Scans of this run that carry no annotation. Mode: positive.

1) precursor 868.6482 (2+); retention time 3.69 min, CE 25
big peaks (30-100%) | 117.092 175.133 115.076 87.045 233.175
mid-size peaks (10-30%) | 157.123 108.086 99.081 291.217 101.097 137.107 97.484
small peaks (0-10%) | 288.549 173.118 1486.807 119.961 420.423 81.388 1435.473 93.341 159.138 83.026 372.007 267.000 103.978 271.874 77.743 160.028

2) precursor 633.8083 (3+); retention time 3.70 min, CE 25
big peaks (30-100%) | 97.483 117.092 115.075 1595.770 175.134 1289.004 307.450 308.087 1028.676 106.659 1234.829 502.260 280.987 167.152 597.337 422.681 703.768 202.625 304.110 445.940 293.330
mid-size peaks (10-30%) | 114.818

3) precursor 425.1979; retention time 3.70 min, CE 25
big peaks (30-100%) | 88.113 220.935 288.922 102.128 359.363
mid-size peaks (10-30%) | 191.846 191.902

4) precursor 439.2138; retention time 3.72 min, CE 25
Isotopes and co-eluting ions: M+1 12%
big peaks (30-100%) | 102.128 88.113
small peaks (0-10%) | 155.095 329.668

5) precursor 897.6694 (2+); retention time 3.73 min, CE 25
big peaks (30-100%) | 117.091 175.133 115.076 87.045 99.081
mid-size peaks (10-30%) | 233.175 157.122 108.086 97.482 101.096
small peaks (0-10%) | 137.107 1120.285 623.441 166.127 252.895 344.968 226.515 233.543

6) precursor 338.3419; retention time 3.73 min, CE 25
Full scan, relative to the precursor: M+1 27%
big peaks (30-100%) | 88.113 338.340
mid-size peaks (10-30%) | 97.102 321.314 83.086 111.117 123.117 95.086 303.304 81.071 114.092 121.102 109.102 149.133 190.098 274.242

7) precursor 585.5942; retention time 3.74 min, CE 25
big peaks (30-100%) | 585.593 312.325
mid-size peaks (10-30%) | 256.264 284.295 580.021 117.091 580.111
small peaks (0-10%) | 300.288

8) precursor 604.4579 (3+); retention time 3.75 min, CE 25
big peaks (30-100%) | 117.091 115.076 604.465 97.481 335.207 580.104 1132.607 1059.601 827.884 214.968 128.411 529.411 108.087 174.969
mid-size peaks (10-30%) | 88.095 92.205

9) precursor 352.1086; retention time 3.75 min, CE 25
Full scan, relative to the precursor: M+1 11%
big peaks (30-100%) | 102.128
small peaks (0-10%) | 83.112 110.968

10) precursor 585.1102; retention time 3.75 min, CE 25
big peaks (30-100%) | 256.264 312.326 284.294
mid-size peaks (10-30%) | 264.779

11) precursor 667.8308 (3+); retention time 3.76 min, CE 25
big peaks (30-100%) | 97.485 117.091 175.133 586.610 1667.828 115.076 148.534 1001.314 1083.691 237.343 589.804 269.757 685.883 84.326 95.089 126.149

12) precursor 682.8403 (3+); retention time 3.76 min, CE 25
big peaks (30-100%) | 117.091 97.485 880.081 175.134 393.975 297.176 91.031 89.854 138.684 107.767 269.220 281.484 128.491

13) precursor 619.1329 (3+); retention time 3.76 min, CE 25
big peaks (30-100%) | 97.479 97.485 1380.269 910.353 542.645 788.446 114.384 723.017 653.834 196.826 395.826 90.677 225.977 121.247

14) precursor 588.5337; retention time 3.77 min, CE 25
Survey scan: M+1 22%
big peaks (30-100%) | 140.144 588.529 580.070
mid-size peaks (10-30%) | 228.836 354.090

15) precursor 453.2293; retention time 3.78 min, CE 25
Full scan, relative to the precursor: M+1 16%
big peaks (30-100%) | 102.128
small peaks (0-10%) | 316.870 156.000 216.955

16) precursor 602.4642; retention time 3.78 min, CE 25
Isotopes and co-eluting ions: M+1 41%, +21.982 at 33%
big peaks (30-100%) | 602.462
mid-size peaks (10-30%) | 256.263 300.289
small peaks (0-10%) | 585.104 126.011 137.853

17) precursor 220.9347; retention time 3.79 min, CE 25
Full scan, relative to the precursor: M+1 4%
big peaks (30-100%) | 90.977
small peaks (0-10%) | 97.485 97.479 137.224 182.202

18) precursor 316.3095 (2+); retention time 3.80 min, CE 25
big peaks (30-100%) | 266.893 492.475 97.485 140.143
mid-size peaks (10-30%) | 97.479 518.486 106.606 316.314 114.189 173.107 457.561 81.120

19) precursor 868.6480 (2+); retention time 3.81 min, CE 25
big peaks (30-100%) | 117.091 175.134 115.076 97.481 1677.084 1698.993 207.844 233.175 773.393 459.841 144.294 407.196

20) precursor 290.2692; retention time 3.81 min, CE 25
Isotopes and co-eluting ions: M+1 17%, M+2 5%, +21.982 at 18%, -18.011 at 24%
big peaks (30-100%) | 290.269
mid-size peaks (10-30%) | 242.249
small peaks (0-10%) | 223.083

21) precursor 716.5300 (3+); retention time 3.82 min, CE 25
big peaks (30-100%) | 117.092 97.481 89.061 964.324 431.579 806.822 387.119 756.217 325.577 160.015 145.952 87.715 113.060 75.868

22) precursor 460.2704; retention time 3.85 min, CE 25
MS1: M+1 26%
big peaks (30-100%) | 119.086 282.164
mid-size peaks (10-30%) | 398.138 336.006 101.934

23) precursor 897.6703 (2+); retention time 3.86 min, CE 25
big peaks (30-100%) | 117.091 175.133 115.076 87.045 233.176
mid-size peaks (10-30%) | 157.122 108.086 99.081 101.097 97.482
small peaks (0-10%) | 137.107 291.217 118.095 159.139 234.179 737.564 173.118 116.079 317.793 83.086 166.128 209.535 137.649 188.531

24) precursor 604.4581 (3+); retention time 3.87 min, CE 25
big peaks (30-100%) | 117.091 175.133 233.174 108.086 115.076 87.044 97.483
mid-size peaks (10-30%) | 1399.995 206.027 129.956 89.308 166.920 157.123 275.394 312.774 179.622 204.152 97.725

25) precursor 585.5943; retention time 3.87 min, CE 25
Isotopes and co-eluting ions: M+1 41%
big peaks (30-100%) | 585.593 312.326 256.263
mid-size peaks (10-30%) | 284.295
small peaks (0-10%) | 300.292 492.113 87.923 281.707 115.097 219.932

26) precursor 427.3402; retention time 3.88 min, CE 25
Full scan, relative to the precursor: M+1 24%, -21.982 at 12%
big peaks (30-100%) | 427.340
small peaks (0-10%) | 381.268 369.443 287.245 141.100 92.869

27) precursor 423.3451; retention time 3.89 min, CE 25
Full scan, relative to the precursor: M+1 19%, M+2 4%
big peaks (30-100%) | 423.345
small peaks (0-10%) | 367.763 185.839 198.831

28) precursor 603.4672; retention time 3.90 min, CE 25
big peaks (30-100%) | 603.466
mid-size peaks (10-30%) | 301.294 300.291
small peaks (0-10%) | 115.145

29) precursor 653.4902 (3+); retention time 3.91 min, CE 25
big peaks (30-100%) | 97.481 337.104
mid-size peaks (10-30%) | 117.092 1358.066 860.220 157.123 366.807 289.529 292.266 350.784 222.124 234.680 215.745 375.709 83.327 228.371 105.026

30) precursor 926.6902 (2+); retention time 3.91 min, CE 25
big peaks (30-100%) | 117.091 175.132 87.045 580.003 115.076 233.175 99.081 97.481
mid-size peaks (10-30%) | 76.173 748.688 607.474 624.215 88.312 136.461 97.487 127.753 305.562 179.726 190.535

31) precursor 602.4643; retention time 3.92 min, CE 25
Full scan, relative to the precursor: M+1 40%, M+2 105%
big peaks (30-100%) | 602.464 300.290
mid-size peaks (10-30%) | 256.264
small peaks (0-10%) | 587.140 86.050 109.146

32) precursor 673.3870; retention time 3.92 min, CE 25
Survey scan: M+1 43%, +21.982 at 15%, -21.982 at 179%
big peaks (30-100%) | 673.386 595.409 514.350
mid-size peaks (10-30%) | 279.110 629.394 339.290
small peaks (0-10%) | 253.131 494.325 145.998

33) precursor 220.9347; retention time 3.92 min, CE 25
big peaks (30-100%) | 90.977
small peaks (0-10%) | 203.143 95.086

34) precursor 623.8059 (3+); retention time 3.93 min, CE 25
big peaks (30-100%) | 117.091 115.075 97.483 108.086 175.133 233.175 87.045 157.124 1457.803 830.735
mid-size peaks (10-30%) | 225.430 591.329 137.106 304.175 101.097 166.728 180.124 96.816

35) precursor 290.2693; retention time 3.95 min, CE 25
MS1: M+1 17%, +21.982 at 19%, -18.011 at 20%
big peaks (30-100%) | 290.268
mid-size peaks (10-30%) | 242.247
small peaks (0-10%) | 90.977 159.804

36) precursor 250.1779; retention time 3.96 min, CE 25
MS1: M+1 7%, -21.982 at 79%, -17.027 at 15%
big peaks (30-100%) | 250.178
mid-size peaks (10-30%) | 241.987
small peaks (0-10%) | 170.150 164.930 109.908 105.095

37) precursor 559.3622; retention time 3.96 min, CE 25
big peaks (30-100%) | 256.264 257.267 559.360
small peaks (0-10%) | 102.092 86.042 387.116

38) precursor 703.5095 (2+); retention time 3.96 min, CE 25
big peaks (30-100%) | 89.060 580.018 133.086 97.483 177.112 348.420
mid-size peaks (10-30%) | 579.938 157.328 87.464 280.477 344.523 358.111 153.316 137.322 375.080

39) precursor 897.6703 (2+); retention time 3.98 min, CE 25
big peaks (30-100%) | 117.091 175.133 115.076 87.045 233.175 157.123
mid-size peaks (10-30%) | 108.086 99.081 101.097 291.216 137.107 454.726 1515.039
small peaks (0-10%) | 349.255 188.565 79.022 81.070 547.934 335.822 204.654 147.873 98.021 175.323 224.190 214.877

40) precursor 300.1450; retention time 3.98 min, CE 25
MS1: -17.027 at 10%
big peaks (30-100%) | 300.145
small peaks (0-10%) | 87.956 96.030 207.021

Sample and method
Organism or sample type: Homo sapiens
Mass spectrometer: Thermo Q Exactive Orbitrap
Run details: a blank or control run
Medium: DMEM with 10% fetal bovine serum
Method: positive ion mode
Genotype: control shRNA (shNC)
Extract: methanol-chloroform lipid extraction
Strain: RCC4
Material: renal cancer cells
Dataset: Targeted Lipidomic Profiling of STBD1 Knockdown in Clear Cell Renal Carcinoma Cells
